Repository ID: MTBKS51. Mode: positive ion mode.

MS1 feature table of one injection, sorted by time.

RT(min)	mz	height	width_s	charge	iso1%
15.31	597.613	5.5e1	13	-	-
15.31	672.627	5.5e1	19	-	-
15.31	441.418	5.5e1	5	-	-
15.31	420.352	5.3e1	6	-	-
15.31	778.500	5.1e1	4	-	-
15.31	241.888	5.0e1	17	-	-
15.31	761.494	4.8e1	5	-	-
15.31	726.642	4.0e1	3	-	-
15.32	646.610	9.0e1	24	-	-
15.32	644.586	8.6e1	4	-	-
15.32	559.125	8.2e1	6	-	-
15.32	573.507	8.0e1	8	-	-
15.32	439.388	7.4e1	3	-	-
15.32	485.381	7.3e1	7	-	-
15.32	674.643	7.3e1	8	1	59
15.32	596.506	6.5e1	7	-	-
15.32	475.395	6.4e1	5	-	-
15.32	570.178	5.5e1	6	-	-
15.32	394.346	5.5e1	10	-	-
15.32	513.410	5.4e1	6	-	-
15.32	520.131	4.9e1	5	-	-
15.32	783.453	4.9e1	4	-	-
15.32	521.135	4.0e1	5	-	-
15.33	140.998	1.5e2	64	-	-
15.33	628.532	1.4e2	3	-	-
15.33	467.432	1.1e2	36	-	-
15.33	598.502	1.1e2	3	-	-
15.33	449.387	6.4e1	5	-	-
15.33	664.659	6.0e1	5	-	-
15.33	428.413	5.7e1	6	-	-
15.33	101.012	5.5e1	34	-	-
15.33	391.293	5.3e1	5	-	-
15.34	424.367	1.1e2	5	-	-
15.34	537.146	8.5e1	5	-	-
15.34	638.639	7.9e1	11	1	46
15.34	471.470	6.7e1	11	-	-
15.34	459.344	6.4e1	5	-	-
15.34	684.609	5.6e1	5	-	-
15.35	535.494	1.6e2	22	-	-
15.35	436.378	1.0e2	4	-	-
15.35	612.546	8.6e1	4	-	-
15.35	587.519	7.5e1	9	-	-
15.35	443.333	6.4e1	13	-	-
15.35	623.614	6.2e1	3	-	-
15.35	686.644	5.0e1	3	-	-
15.35	665.668	4.6e1	8	-	-
15.35	156.992	4.4e1	4	-	-
15.36	616.569	1.3e2	9	-	-
15.36	642.575	9.7e1	6	-	-
15.36	746.550	7.5e1	29	-	-
15.36	426.409	7.1e1	3	-	-
15.36	660.635	7.1e1	5	-	-
15.36	527.421	6.6e1	9	-	-
15.36	541.441	5.5e1	5	-	-
15.36	472.476	5.5e1	5	-	-
15.36	158.970	5.3e1	5	-	-
15.36	702.680	4.2e1	8	-	-
15.37	554.558	1.2e2	4	-	-
15.37	581.571	8.9e1	7	-	-
15.37	610.616	8.7e1	11	-	-
15.37	442.435	8.2e1	10	-	-
15.37	407.336	5.1e1	3	-	-
15.37	286.909	4.7e1	3	-	-
15.37	458.470	4.5e1	10	-	-
15.37	481.448	1.4e2	23	-	-
15.37	469.451	1.1e2	6	-	-
15.37	589.540	9.9e1	13	-	-
15.37	540.436	8.3e1	14	-	-
15.37	662.638	8.3e1	18	-	-
15.37	609.611	6.3e1	7	-	-
15.37	457.340	5.1e1	5	-	-
15.37	610.519	5.1e1	5	-	-
15.37	714.654	3.9e1	5	-	-
15.37	444.334	3.8e1	7	-	-
15.38	491.434	1.0e2	46	-	-
15.38	529.431	9.3e1	8	-	-
15.38	401.281	7.0e1	3	-	-
15.38	596.497	6.7e1	17	-	-
15.39	571.474	1.1e2	9	-	-
15.39	440.423	9.6e1	6	-	-
15.39	554.452	8.6e1	6	-	-
15.39	664.662	6.5e1	5	-	-
15.39	434.371	6.3e1	7	-	-
15.39	486.398	6.1e1	4	-	-
15.39	377.325	4.0e1	5	-	-
15.39	432.347	3.8e1	5	-	-
15.40	477.415	8.9e1	14	-	-
15.40	514.522	5.5e1	5	-	-
15.40	699.636	4.5e1	7	-	-
15.40	256.913	4.2e1	8	-	-
15.40	415.301	3.9e1	4	-	-
15.41	539.526	1.2e2	6	-	-
15.41	515.428	7.8e1	13	-	-
15.41	335.277	7.8e1	19	-	-
15.41	439.394	7.2e1	4	-	-
15.41	500.411	7.2e1	11	-	-
15.41	658.614	7.1e1	3	-	-
15.41	676.645	6.3e1	7	-	-
15.41	391.286	5.9e1	5	-	-
15.41	444.445	3.8e1	13	-	-
15.42	630.584	1.2e2	13	-	-
15.42	445.326	9.4e1	12	-	-
15.42	380.328	6.8e1	17	-	-
15.42	682.602	4.9e1	4	-	-
15.42	703.536	4.6e1	6	-	-
15.42	158.969	4.5e1	4	-	-
15.42	702.671	4.5e1	11	-	-
15.42	502.432	1.2e2	20	-	-
15.42	476.419	1.2e2	6	-	-
15.42	284.912	1.0e2	14	-	-
15.42	585.501	8.5e1	5	-	-
15.42	411.356	7.8e1	16	-	-
15.42	678.661	7.2e1	10	-	-
15.42	475.401	6.1e1	6	-	-
15.42	629.463	5.5e1	4	-	-
15.42	286.906	5.4e1	6	-	-
15.42	472.483	5.0e1	4	-	-
15.42	419.332	4.8e1	12	-	-
15.42	420.348	4.7e1	5	-	-
15.43	435.363	8.6e1	10	-	-
15.43	661.637	6.3e1	15	-	-
15.43	668.598	5.7e1	9	-	-
15.43	678.233	4.2e1	6	-	-
15.43	302.898	4.0e1	16	-	-
15.44	448.378	8.6e1	3	-	-
15.44	408.360	7.9e1	12	-	-
15.44	690.677	5.5e1	11	-	-
15.44	716.685	4.2e1	7	-	-
15.45	186.983	1.4e2	32	-	-
15.45	526.428	1.4e2	8	-	-
15.45	396.336	1.1e2	18	-	-
15.45	702.524	8.7e1	6	-	-
15.45	463.392	8.6e1	12	-	-
15.45	451.400	7.3e1	2	-	-
15.45	428.419	5.8e1	6	-	-
15.45	696.613	5.0e1	5	-	-
15.46	561.509	1.5e2	15	-	-
15.46	615.514	1.2e2	4	-	-
15.46	469.443	1.2e2	5	-	-
15.46	579.550	1.1e2	10	-	-
15.46	605.573	9.3e1	9	-	-
15.46	488.410	9.3e1	3	-	-
15.46	640.581	7.7e1	4	-	-
15.46	613.546	7.0e1	7	-	-
15.46	245.882	5.8e1	29	-	-
15.47	511.496	1.7e2	24	-	-
15.47	642.575	1.0e2	4	-	-
15.47	462.399	9.8e1	8	-	-
15.47	271.273	9.7e1	5	-	-
15.47	514.437	8.2e1	3	-	-
15.47	447.358	7.9e1	6	-	-
15.47	379.305	7.5e1	38	-	-
15.47	500.504	6.3e1	5	-	-
15.47	457.346	5.5e1	6	-	-
15.47	486.494	5.4e1	10	-	-
15.47	313.238	3.9e1	12	-	-
15.47	453.415	9.5e1	16	-	-
15.47	601.529	9.2e1	7	-	-
15.47	599.520	8.6e1	6	-	-
15.47	473.370	7.2e1	6	-	-
15.47	583.589	6.7e1	5	-	-
15.47	425.378	6.0e1	7	-	-
15.47	582.476	5.3e1	6	-	-
15.47	453.782	4.5e1	5	-	-
15.47	644.468	4.2e1	6	-	-
15.48	616.562	1.4e2	8	-	-
15.48	584.506	1.4e2	6	-	-
15.48	603.557	1.1e2	16	-	-
15.48	557.472	9.6e1	4	-	-
15.48	434.363	7.7e1	10	-	-
15.48	672.619	7.0e1	7	-	-
15.48	714.644	5.4e1	7	-	-
15.48	659.503	5.2e1	5	-	-
15.48	338.336	4.7e1	6	-	-
15.48	625.645	4.5e1	4	-	-
15.49	660.624	1.2e2	15	-	-
15.49	477.415	9.9e1	4	-	-
15.49	366.320	7.7e1	9	-	-
15.49	597.594	7.7e1	5	-	-
15.49	684.621	6.5e1	9	-	-
15.49	654.593	6.4e1	2	-	-
15.49	165.994	5.3e1	15	-	-
15.49	659.620	4.6e1	15	-	-
15.50	422.366	9.6e1	23	-	-
15.50	623.612	7.9e1	5	-	-
15.50	746.561	7.6e1	5	-	-
15.50	583.576	6.3e1	5	-	-
15.50	458.464	4.8e1	18	-	-
15.50	669.590	4.3e1	6	-	-
15.51	644.595	1.1e2	23	-	-
15.51	746.549	6.3e1	4	-	-
15.51	682.619	6.1e1	8	-	-
15.51	411.362	6.1e1	5	-	-
15.51	744.554	4.8e1	9	-	-
15.51	158.966	4.5e1	11	-	-
15.51	639.646	4.2e1	4	-	-
15.52	450.401	1.2e2	18	-	-
15.52	503.429	9.7e1	5	-	-
15.52	512.405	8.9e1	22	-	-
15.52	463.399	8.1e1	8	-	-
15.52	661.625	6.3e1	5	-	-
15.52	687.631	4.9e1	5	-	-
15.52	363.280	4.8e1	9	-	-
15.52	368.309	4.2e1	5	-	-
15.53	556.464	1.6e2	7	-	-
15.53	596.598	1.2e2	15	-	-
15.53	488.417	1.0e2	6	-	-
15.53	485.484	8.3e1	18	-	-
15.53	446.362	7.2e1	6	-	-
15.53	675.628	4.5e1	5	-	-
15.53	483.461	1.4e2	17	-	-
15.53	587.516	1.2e2	13	-	-
15.53	658.498	1.2e2	5	-	-
15.53	424.373	1.2e2	10	-	-
15.53	591.562	1.0e2	3	-	-
15.53	488.409	9.8e1	7	-	-
15.53	449.378	8.8e1	8	-	-
15.53	543.447	7.9e1	4	-	-
15.53	595.588	7.9e1	10	-	-
15.53	515.421	7.8e1	9	-	-
15.53	442.429	7.3e1	2	-	-
15.53	439.399	7.2e1	4	-	-
15.53	613.520	7.1e1	3	-	-
15.53	569.575	7.1e1	6	-	-
15.53	426.406	6.8e1	3	-	-
15.53	513.407	6.6e1	4	-	-
15.53	671.606	4.9e1	9	-	-
15.53	679.655	4.8e1	7	-	-
15.53	453.774	4.4e1	5	-	-
15.54	624.632	9.9e1	5	-	-
15.54	513.512	9.7e1	21	-	-
15.54	658.616	8.7e1	5	-	-
15.54	582.490	7.4e1	6	-	-
15.54	542.559	6.2e1	13	-	-
15.54	528.548	5.7e1	4	-	-
15.54	555.442	5.3e1	7	-	-
15.54	354.294	4.3e1	9	-	-
15.54	444.357	3.8e1	4	-	-
15.55	577.541	1.5e2	15	-	-
15.55	646.612	1.2e2	13	-	-
15.55	141.962	1.1e2	28	-	-
15.55	656.586	1.1e2	6	-	-
15.55	595.581	1.0e2	5	-	-
15.55	617.568	9.4e1	12	-	-
15.55	455.425	8.8e1	3	-	-
15.55	599.508	8.8e1	4	-	-
15.55	609.604	8.8e1	7	-	-
15.55	146.983	6.8e1	11	-	-
15.55	686.644	6.3e1	5	-	-
15.55	698.602	6.2e1	4	-	-
15.55	690.670	6.1e1	5	-	-
15.55	101.510	5.8e1	18	-	-
15.55	427.392	4.7e1	6	-	-
15.55	677.665	4.3e1	4	-	-
15.56	410.355	1.4e2	27	-	-
15.56	529.431	1.1e2	5	-	-
15.56	467.432	1.0e2	10	-	-
15.56	664.653	8.9e1	9	-	-
15.56	514.434	8.6e1	8	-	-
15.56	425.370	7.9e1	4	-	-
15.56	442.434	7.9e1	9	-	-
15.56	501.409	7.1e1	5	-	-
15.57	533.479	1.6e2	17	-	-
15.57	650.637	1.2e2	16	-	-
15.57	605.566	1.0e2	16	-	-
15.57	485.383	8.2e1	9	-	-
15.57	670.602	8.1e1	4	-	-
15.57	472.482	7.2e1	17	-	-
15.57	514.532	6.8e1	9	-	-
15.57	707.471	5.2e1	5	-	-
15.57	702.686	4.8e1	7	-	-
15.58	628.554	1.4e2	8	-	-
15.58	557.468	9.8e1	4	-	-
15.58	500.510	7.1e1	8	-	-
15.58	419.334	6.5e1	12	-	-
15.58	643.581	5.9e1	8	-	-
15.58	561.512	1.5e2	8	-	-
15.58	456.448	1.3e2	42	-	-
15.58	448.384	9.6e1	11	-	-
15.58	454.366	9.4e1	3	-	-
15.58	440.419	9.3e1	7	-	-
15.58	422.363	9.0e1	9	-	-
15.58	485.377	8.8e1	6	-	-
15.58	649.615	7.0e1	6	-	-
15.58	500.412	7.0e1	5	-	-
15.58	377.297	6.2e1	5	-	-
15.58	409.349	5.9e1	7	-	-
15.58	696.643	5.2e1	7	-	-
15.59	424.368	1.5e2	8	-	-
15.59	601.524	1.1e2	6	-	-
15.59	284.911	9.4e1	8	-	-
15.59	626.551	9.2e1	7	-	-
15.59	426.399	8.0e1	9	-	-
15.59	640.565	7.7e1	6	-	-
15.59	746.546	7.4e1	9	-	-
15.59	652.665	7.3e1	5	-	-
15.59	665.664	5.8e1	7	-	-
15.59	700.515	5.7e1	3	-	-
15.59	286.908	4.9e1	15	-	-
15.59	467.342	4.9e1	5	-	-
15.59	415.300	4.2e1	7	-	-
15.60	438.387	1.5e2	6	1	44
15.60	513.514	1.1e2	16	-	-
15.60	477.414	1.0e2	5	-	-
15.60	637.633	8.0e1	12	-	-
15.60	528.534	6.4e1	5	-	-
15.60	412.387	6.1e1	15	-	-
15.60	716.682	4.5e1	3	-	-
15.60	393.315	4.3e1	5	-	-
15.61	600.530	1.6e2	20	-	-
15.61	512.405	1.1e2	16	-	-
15.61	650.644	1.0e2	3	-	-
15.61	487.377	1.0e2	4	-	-
15.61	408.355	8.5e1	9	-	-
15.61	670.590	8.5e1	5	-	-
15.61	459.351	7.5e1	6	-	-
15.61	692.674	7.4e1	12	-	-
15.61	513.403	6.0e1	4	-	-
15.61	457.458	4.4e1	10	-	-
15.61	611.497	4.2e1	3	-	-
15.61	341.284	3.9e1	5	-	-
15.62	619.582	1.1e2	15	-	-
15.62	517.443	9.1e1	24	-	-
15.62	633.590	8.2e1	5	-	-
15.62	678.664	8.0e1	5	-	-
15.62	442.428	7.8e1	5	-	-
15.62	540.429	6.9e1	12	-	-
15.62	673.615	6.0e1	3	-	-
15.62	581.471	4.9e1	6	-	-
15.62	553.426	4.5e1	6	-	-
15.62	444.454	4.2e1	6	-	-
15.63	596.604	1.2e2	5	-	-
15.63	459.343	7.7e1	5	-	-
15.63	631.585	7.3e1	10	-	-
15.63	624.533	6.3e1	4	-	-
15.63	397.346	6.2e1	4	-	-
15.64	454.430	1.3e2	7	-	-
15.64	597.501	8.1e1	4	-	-
15.64	486.487	6.0e1	4	-	-
15.64	494.806	4.0e1	7	-	-
15.64	424.373	1.3e2	4	-	-
15.64	515.423	8.2e1	8	-	-
15.64	649.628	7.5e1	10	-	-
15.64	613.532	7.3e1	5	-	-
15.64	409.355	6.2e1	9	-	-
15.64	703.526	6.2e1	8	-	-
15.64	352.294	4.9e1	4	-	-
15.64	339.340	4.8e1	8	-	-
15.64	575.392	4.2e1	5	-	-
15.64	432.367	4.0e1	4	-	-
15.65	440.360	1.6e2	4	-	-
15.65	635.618	9.1e1	18	-	-
15.65	489.405	8.9e1	7	-	-
15.65	435.359	8.9e1	13	-	-
15.65	643.573	7.7e1	3	-	-
15.65	407.331	5.3e1	8	-	-
15.65	689.664	5.1e1	8	-	-
15.66	338.341	1.4e2	16	-	-
15.66	684.609	8.0e1	9	-	-
15.66	668.588	6.9e1	7	-	-
15.66	556.573	5.6e1	4	-	-
15.66	406.336	5.1e1	23	-	-
15.67	479.432	1.3e2	36	-	-
15.67	615.527	1.2e2	5	-	-
15.67	595.589	1.2e2	7	-	-
15.67	477.410	1.1e2	10	-	-
15.67	661.637	6.5e1	6	-	-
15.67	499.396	6.4e1	23	-	-
15.67	471.469	6.2e1	15	-	-
15.67	677.655	5.4e1	11	-	-
15.67	431.326	5.1e1	7	-	-
15.67	419.326	5.1e1	4	-	-
15.67	625.527	4.8e1	6	-	-
15.67	368.315	4.2e1	4	-	-
15.67	453.787	4.1e1	6	-	-
15.67	533.353	4.0e1	6	-	-
15.68	624.630	1.3e2	7	-	-
15.68	531.451	1.2e2	10	-	-
15.68	335.280	9.2e1	4	-	-
15.68	623.623	8.5e1	13	-	-
15.68	460.380	8.5e1	14	-	-
15.68	625.623	7.5e1	6	-	-
15.68	443.341	7.1e1	5	-	-
15.68	486.394	6.7e1	14	-	-
15.68	457.350	5.4e1	8	-	-
15.68	790.589	5.0e1	6	-	-
15.68	432.355	4.4e1	6	-	-
15.68	577.388	4.1e1	6	-	-
15.68	653.665	3.9e1	5	-	-
15.69	634.612	1.6e2	35	-	-
15.69	141.962	1.0e2	17	-	-
15.69	645.595	9.3e1	15	-	-
15.69	439.392	8.2e1	3	-	-
15.69	582.489	8.1e1	4	-	-
15.69	514.424	7.9e1	5	-	-
15.69	500.414	7.9e1	4	-	-
15.69	527.418	6.9e1	5	-	-
15.69	675.656	4.7e1	4	-	-
15.69	612.526	1.4e2	3	-	-
15.69	465.409	1.3e2	14	-	-
